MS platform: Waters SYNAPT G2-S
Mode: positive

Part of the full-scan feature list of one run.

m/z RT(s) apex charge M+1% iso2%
310.128 482 3.0e2 - - -
356.064 482 2.5e2 - - -
542.557 483 2.4e2 - - -
800.237 484 3.9e2 - - -
658.498 484 3.1e2 - - -
472.445 484 2.4e2 - - -
473.126 486 3.6e2 - - -
689.188 486 3.0e2 - - -
287.091 486 2.7e2 - - -
516.539 487 3.0e2 - - -
366.405 487 2.5e2 - - -
799.244 487 2.5e2 - - -
418.238 487 2.4e2 - - -
429.233 487 2.3e2 - - -
810.362 488 4.4e2 1 48 -
430.159 488 3.8e2 - - -
681.566 488 3.4e2 - - -
837.222 488 3.4e2 - - -
432.171 488 2.8e2 - - -
316.086 488 2.5e2 - - -
254.099 489 2.6e2 - - -
420.234 489 2.4e2 - - -
573.185 490 4.7e2 - - -
269.299 490 4.5e2 - - -
729.283 490 3.9e2 - - -
224.089 490 3.7e2 - - -
403.143 490 2.8e2 - - -
363.368 490 2.5e2 - - -
691.584 490 2.3e2 - - -
431.158 490 2.3e2 - - -
638.290 491 4.6e2 - - -
304.055 491 4.4e2 - - -
815.321 491 4.0e2 - - -
331.056 491 3.3e2 - - -
266.114 491 2.6e2 - - -
389.390 492 2.9e2 - - -
413.259 492 2.9e2 - - -
286.305 492 2.6e2 - - -
424.197 492 2.4e2 - - -
745.256 493 5.3e2 1 37 -
